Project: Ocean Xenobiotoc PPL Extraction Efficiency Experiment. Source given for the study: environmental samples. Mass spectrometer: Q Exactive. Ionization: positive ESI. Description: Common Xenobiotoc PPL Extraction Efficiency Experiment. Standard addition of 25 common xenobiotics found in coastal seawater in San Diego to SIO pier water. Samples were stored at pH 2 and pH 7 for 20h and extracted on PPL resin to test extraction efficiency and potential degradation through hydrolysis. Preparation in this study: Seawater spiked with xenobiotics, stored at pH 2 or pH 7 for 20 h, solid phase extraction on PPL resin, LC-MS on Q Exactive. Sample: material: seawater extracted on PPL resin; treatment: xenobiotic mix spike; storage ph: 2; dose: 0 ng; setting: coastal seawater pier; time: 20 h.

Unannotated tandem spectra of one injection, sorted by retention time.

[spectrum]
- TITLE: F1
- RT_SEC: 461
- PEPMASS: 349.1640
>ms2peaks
- 119.0858 / 298
- 157.1011 / 266
- 159.1166 / 282
- 187.1116 / 275
- 197.1326 / 265
- 215.1067 / 271
- 229.1218 / 376
- 243.1382 / 312
- 257.1537 / 279
- 271.1331 / 369
- 285.1485 / 319
- 285.1847 / 285
- 289.1440 / 343
- 303.1591 / 332
- 313.1798 / 285
- 331.1537 / 408
- 331.1906 / 497
- 349.1628 / 1000

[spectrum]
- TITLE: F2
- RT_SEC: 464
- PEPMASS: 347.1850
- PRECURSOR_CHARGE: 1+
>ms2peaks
- 107.0859 / 220
- 145.1012 / 195
- 157.1011 / 195
- 159.1168 / 190
- 171.1167 / 247
- 227.1067 / 210
- 227.1431 / 209
- 241.1225 / 236
- 269.1523 / 307
- 283.1681 / 306
- 287.1268 / 184
- 287.1631 / 228
- 301.1784 / 343
- 311.1629 / 201
- 315.1581 / 187
- 329.1362 / 183
- 329.1731 / 496
- 347.1834 / 1000

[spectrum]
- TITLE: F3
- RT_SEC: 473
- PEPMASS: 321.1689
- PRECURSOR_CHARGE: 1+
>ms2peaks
- 107.0859 / 77
- 119.0857 / 82
- 145.1012 / 81
- 157.1012 / 76
- 159.1169 / 85
- 173.0963 / 84
- 173.1322 / 83
- 187.1117 / 83
- 201.0908 / 83
- 201.1274 / 78
- 215.1428 / 78
- 229.1218 / 85
- 243.1379 / 117
- 257.1533 / 77
- 261.1483 / 111
- 275.1634 / 97
- 303.1586 / 154
- 321.1670 / 1000

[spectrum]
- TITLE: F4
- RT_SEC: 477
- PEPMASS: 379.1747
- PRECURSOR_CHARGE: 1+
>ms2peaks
- 119.0858 / 254
- 157.1010 / 292
- 171.1167 / 259
- 199.1115 / 255
- 227.1068 / 283
- 241.1224 / 329
- 255.1378 / 287
- 259.1329 / 270
- 273.1488 / 247
- 283.1332 / 232
- 287.1282 / 257
- 301.1435 / 403
- 319.1539 / 234
- 329.1381 / 245
- 347.1484 / 311
- 361.1636 / 269
- 361.2014 / 240
- 379.1731 / 1000

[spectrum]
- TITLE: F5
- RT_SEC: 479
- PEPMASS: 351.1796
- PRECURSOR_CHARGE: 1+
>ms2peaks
- 107.0858 / 367
- 119.0857 / 411
- 145.1012 / 405
- 157.1010 / 361
- 171.1167 / 453
- 185.1322 / 408
- 227.1429 / 383
- 231.1379 / 421
- 245.1536 / 490
- 255.1377 / 371
- 259.1331 / 458
- 273.1479 / 634
- 287.1635 / 388
- 301.1429 / 422
- 315.1586 / 356
- 319.1534 / 373
- 333.1689 / 530
- 351.1784 / 1000

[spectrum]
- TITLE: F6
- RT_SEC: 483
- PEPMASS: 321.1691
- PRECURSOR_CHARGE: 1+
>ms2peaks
- 119.0858 / 172
- 133.1012 / 145
- 145.1011 / 149
- 159.1167 / 165
- 173.0961 / 172
- 187.1116 / 155
- 201.0909 / 141
- 201.1275 / 158
- 215.1064 / 142
- 229.1221 / 179
- 243.1376 / 246
- 257.1539 / 182
- 261.1487 / 178
- 275.1646 / 169
- 289.1439 / 171
- 303.1592 / 267
- 303.1955 / 152
- 321.1682 / 1000

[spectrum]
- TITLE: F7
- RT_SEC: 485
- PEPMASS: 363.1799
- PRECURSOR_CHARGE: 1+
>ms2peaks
- 107.0861 / 240
- 119.0857 / 247
- 145.1011 / 257
- 157.1012 / 255
- 171.1168 / 279
- 197.1324 / 271
- 225.1274 / 271
- 239.1428 / 238
- 243.1378 / 302
- 257.1534 / 310
- 267.1380 / 244
- 285.1487 / 413
- 299.1642 / 321
- 303.1593 / 331
- 317.1750 / 286
- 331.1544 / 269
- 345.1692 / 529
- 363.1786 / 1000

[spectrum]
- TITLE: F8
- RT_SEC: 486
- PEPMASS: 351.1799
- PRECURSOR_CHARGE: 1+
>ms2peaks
- 95.0860 / 237
- 107.0860 / 226
- 157.1008 / 232
- 159.1168 / 241
- 171.1165 / 221
- 185.1322 / 249
- 213.1273 / 264
- 231.1376 / 250
- 245.1534 / 237
- 273.1485 / 385
- 273.9975 / 427
- 287.2007 / 272
- 301.1433 / 248
- 301.9927 / 337
- 315.1958 / 286
- 319.1541 / 253
- 333.1693 / 271
- 351.1785 / 1000

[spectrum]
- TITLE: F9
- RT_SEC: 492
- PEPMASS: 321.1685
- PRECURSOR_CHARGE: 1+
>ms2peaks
- 119.0858 / 72
- 145.1010 / 75
- 157.1012 / 76
- 159.1168 / 79
- 173.0960 / 69
- 173.1323 / 68
- 187.1118 / 78
- 201.1274 / 79
- 215.1066 / 71
- 229.1218 / 73
- 243.1382 / 120
- 257.1534 / 69
- 261.1484 / 92
- 275.1641 / 72
- 289.1432 / 87
- 303.1586 / 106
- 303.1950 / 91
- 321.1673 / 1000

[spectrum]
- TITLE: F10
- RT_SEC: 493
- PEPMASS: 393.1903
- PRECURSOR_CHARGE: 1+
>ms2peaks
- 105.0702 / 254
- 109.0651 / 260
- 133.1012 / 262
- 171.1166 / 273
- 213.1270 / 262
- 227.1431 / 252
- 241.1219 / 295
- 255.1382 / 291
- 269.1537 / 297
- 283.1330 / 326
- 297.1486 / 301
- 301.1426 / 295
- 315.1592 / 451
- 333.1701 / 284
- 343.1537 / 285
- 361.1641 / 378
- 375.1793 / 336
- 393.1865 / 1000

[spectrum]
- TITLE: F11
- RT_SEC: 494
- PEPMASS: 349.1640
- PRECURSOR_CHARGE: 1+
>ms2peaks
- 119.0857 / 259
- 145.1013 / 318
- 157.1011 / 275
- 161.0961 / 258
- 163.0752 / 285
- 187.1117 / 261
- 211.1119 / 271
- 225.1274 / 256
- 229.1221 / 346
- 243.1379 / 385
- 271.1331 / 354
- 285.1848 / 274
- 289.1438 / 344
- 313.1797 / 265
- 317.1390 / 265
- 331.1536 / 289
- 331.1907 / 481
- 349.1625 / 1000

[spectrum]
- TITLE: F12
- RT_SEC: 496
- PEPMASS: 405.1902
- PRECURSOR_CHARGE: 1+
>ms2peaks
- 81.0705 / 138
- 93.0702 / 133
- 95.0859 / 135
- 105.0703 / 132
- 109.0650 / 133
- 119.0857 / 136
- 123.0806 / 116
- 157.1008 / 159
- 171.1165 / 122
- 267.1382 / 117
- 285.1487 / 158
- 327.1594 / 208
- 345.1701 / 145
- 355.1537 / 113
- 359.1866 / 122
- 373.1647 / 145
- 387.1754 / 137
- 405.1890 / 1000

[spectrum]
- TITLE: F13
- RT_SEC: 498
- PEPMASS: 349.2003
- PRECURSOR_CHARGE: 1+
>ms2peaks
- 107.0858 / 228
- 119.0856 / 181
- 145.1009 / 171
- 157.1010 / 180
- 159.1169 / 188
- 187.1117 / 202
- 215.1068 / 182
- 229.1221 / 247
- 243.1379 / 217
- 257.1167 / 193
- 271.1330 / 260
- 271.1691 / 197
- 285.1844 / 184
- 289.1436 / 207
- 313.1797 / 196
- 317.1381 / 217
- 331.1903 / 332
- 349.1992 / 1000

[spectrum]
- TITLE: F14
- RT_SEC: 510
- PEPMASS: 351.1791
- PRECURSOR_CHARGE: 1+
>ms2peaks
- 85.0653 / 149
- 99.0809 / 244
- 107.0859 / 125
- 119.0857 / 142
- 133.1012 / 131
- 157.1011 / 128
- 159.1167 / 124
- 171.1165 / 143
- 213.1276 / 144
- 231.1376 / 134
- 241.1225 / 126
- 259.1331 / 292
- 273.1484 / 236
- 291.1589 / 152
- 301.1433 / 154
- 319.1541 / 216
- 333.1693 / 170
- 351.1781 / 1000

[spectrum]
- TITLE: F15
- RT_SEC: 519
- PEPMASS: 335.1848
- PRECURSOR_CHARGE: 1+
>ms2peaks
- 107.0858 / 171
- 119.0857 / 160
- 121.1014 / 143
- 157.1011 / 151
- 159.1168 / 144
- 171.1168 / 142
- 187.1117 / 147
- 215.1065 / 162
- 215.1426 / 176
- 229.1223 / 168
- 233.1169 / 293
- 243.1378 / 170
- 257.1538 / 202
- 299.2005 / 169
- 303.1593 / 343
- 317.1745 / 209
- 317.2117 / 286
- 335.1839 / 1000

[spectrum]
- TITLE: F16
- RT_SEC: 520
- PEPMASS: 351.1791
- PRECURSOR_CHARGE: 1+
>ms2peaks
- 105.0703 / 82
- 119.0856 / 92
- 121.1013 / 106
- 145.1011 / 96
- 157.1010 / 100
- 159.1167 / 85
- 171.1167 / 101
- 199.1120 / 86
- 213.1270 / 104
- 217.1223 / 82
- 231.1380 / 94
- 245.1537 / 85
- 255.1380 / 87
- 259.1321 / 95
- 273.1487 / 116
- 319.1541 / 104
- 333.1697 / 95
- 351.1779 / 1000

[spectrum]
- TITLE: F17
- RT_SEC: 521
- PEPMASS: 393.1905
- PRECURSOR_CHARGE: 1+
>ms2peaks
- 81.0704 / 310
- 95.0858 / 292
- 105.0702 / 297
- 107.0859 / 346
- 109.0652 / 318
- 119.0856 / 324
- 145.1012 / 306
- 157.1012 / 295
- 159.1170 / 302
- 173.0959 / 299
- 255.1376 / 386
- 269.1546 / 295
- 301.1444 / 315
- 315.1602 / 448
- 333.1703 / 346
- 343.1541 / 321
- 361.1641 / 350
- 393.1878 / 1000

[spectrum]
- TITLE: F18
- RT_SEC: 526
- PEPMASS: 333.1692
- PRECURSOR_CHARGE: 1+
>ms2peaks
- 91.0547 / 306
- 95.0859 / 398
- 107.0858 / 338
- 119.0858 / 330
- 145.1014 / 337
- 157.1011 / 310
- 159.1167 / 494
- 171.1165 / 342
- 199.1116 / 297
- 213.1275 / 352
- 241.1226 / 288
- 255.1376 / 368
- 273.1487 / 395
- 287.2007 / 362
- 301.1436 / 452
- 315.1589 / 392
- 315.1958 / 500
- 333.1684 / 1000

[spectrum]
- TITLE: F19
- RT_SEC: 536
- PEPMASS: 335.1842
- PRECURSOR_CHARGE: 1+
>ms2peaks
- 95.0860 / 95
- 105.0703 / 88
- 107.0858 / 103
- 119.0856 / 111
- 145.1011 / 95
- 159.1168 / 95
- 173.0962 / 95
- 187.1118 / 87
- 215.1067 / 101
- 215.1425 / 90
- 229.1230 / 91
- 243.1013 / 86
- 243.1382 / 92
- 257.1537 / 143
- 275.1643 / 204
- 303.1591 / 126
- 317.1748 / 155
- 335.1832 / 1000

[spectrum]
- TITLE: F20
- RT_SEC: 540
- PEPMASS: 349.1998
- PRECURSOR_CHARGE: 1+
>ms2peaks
- 81.0705 / 71
- 95.0859 / 76
- 105.0700 / 73
- 107.0860 / 88
- 119.0857 / 70
- 133.1015 / 68
- 145.1010 / 76
- 159.1167 / 77
- 171.1169 / 68
- 187.1116 / 70
- 229.1219 / 88
- 257.1166 / 69
- 271.1329 / 83
- 271.1691 / 95
- 289.1431 / 75
- 317.1380 / 72
- 331.1905 / 113
- 349.1989 / 1000

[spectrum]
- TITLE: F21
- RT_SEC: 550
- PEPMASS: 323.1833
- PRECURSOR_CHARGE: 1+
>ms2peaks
- 81.0704 / 74
- 93.0703 / 59
- 95.0859 / 79
- 105.0703 / 59
- 107.0858 / 70
- 119.0857 / 69
- 121.1014 / 66
- 133.1013 / 60
- 155.1065 / 59
- 157.1011 / 57
- 161.0959 / 59
- 171.1168 / 54
- 203.1066 / 67
- 231.1375 / 68
- 245.1535 / 63
- 291.1585 / 64
- 305.2106 / 109
- 323.1823 / 1000

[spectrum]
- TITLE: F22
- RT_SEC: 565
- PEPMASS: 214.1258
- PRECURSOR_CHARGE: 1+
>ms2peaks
- 102.0012 / 1000
- 214.1258 / 439

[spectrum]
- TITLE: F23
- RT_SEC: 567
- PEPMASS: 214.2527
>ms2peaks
- 102.0012 / 1000
- 214.2527 / 818

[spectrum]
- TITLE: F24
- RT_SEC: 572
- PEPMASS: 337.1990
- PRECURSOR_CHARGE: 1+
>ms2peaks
- 81.0705 / 123
- 93.0703 / 100
- 95.0859 / 116
- 107.0859 / 97
- 109.1014 / 93
- 111.1171 / 133
- 119.0856 / 86
- 121.1012 / 127
- 133.1013 / 96
- 139.1117 / 193
- 149.0234 / 110
- 171.1167 / 90
- 245.1537 / 90
- 301.2923 / 97
- 305.1753 / 106
- 319.1907 / 85
- 319.2273 / 95
- 337.1989 / 1000

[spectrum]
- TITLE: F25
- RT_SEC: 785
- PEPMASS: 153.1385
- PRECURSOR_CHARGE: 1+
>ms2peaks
- 79.9971 / 69
- 88.0048 / 51
- 89.0024 / 815
- 98.0077 / 189
- 100.0145 / 67
- 100.9571 / 17
- 101.0115 / 137
- 102.0222 / 41
- 107.0012 / 20
- 111.9686 / 43
- 112.0182 / 238
- 115.9642 / 26
- 117.9597 / 363
- 118.9675 / 42
- 130.0166 / 68
- 135.9700 / 190
- 140.9754 / 102
- 153.1385 / 1000

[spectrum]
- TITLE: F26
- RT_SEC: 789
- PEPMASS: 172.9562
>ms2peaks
- 78.9976 / 15
- 80.9932 / 23
- 90.9037 / 205
- 97.0080 / 36
- 99.0037 / 161
- 104.0090 / 43
- 108.9139 / 20
- 113.9639 / 22
- 122.0194 / 831
- 126.9724 / 13
- 131.9299 / 193
- 132.0036 / 423
- 145.0350 / 46
- 149.9404 / 345
- 149.9611 / 20
- 150.0142 / 1000
- 167.9505 / 12
- 172.9565 / 40

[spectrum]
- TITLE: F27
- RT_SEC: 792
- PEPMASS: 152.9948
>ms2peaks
- 79.9971 / 60
- 88.0048 / 114
- 88.9529 / 208
- 89.0025 / 738
- 97.0099 / 51
- 98.0077 / 294
- 100.0147 / 184
- 101.0116 / 84
- 102.0221 / 35
- 111.9686 / 1000
- 112.0182 / 192
- 115.9645 / 58
- 117.9598 / 283
- 118.9678 / 38
- 129.9790 / 211
- 130.0166 / 79
- 135.9702 / 149
- 140.9753 / 89

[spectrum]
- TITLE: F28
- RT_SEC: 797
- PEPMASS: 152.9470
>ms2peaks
- 79.0547 / 39
- 88.0050 / 42
- 88.9529 / 235
- 89.0024 / 439
- 93.0704 / 49
- 98.0077 / 217
- 100.0145 / 79
- 101.0114 / 52
- 102.0226 / 81
- 111.0446 / 38
- 111.9686 / 1000
- 112.0182 / 89
- 115.9644 / 48
- 117.9598 / 194
- 129.9790 / 210
- 130.0167 / 138
- 135.9700 / 112
- 140.9756 / 58

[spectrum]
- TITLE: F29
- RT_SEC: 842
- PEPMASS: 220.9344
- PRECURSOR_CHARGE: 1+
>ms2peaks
- 90.9772 / 1000
- 105.0701 / 22
- 119.0860 / 22
- 133.0653 / 13
- 133.1013 / 21
- 137.0602 / 21
- 161.0960 / 124
- 165.0547 / 74
- 175.1121 / 39
- 177.0893 / 11
- 179.1063 / 60
- 189.0916 / 12
- 203.1064 / 26
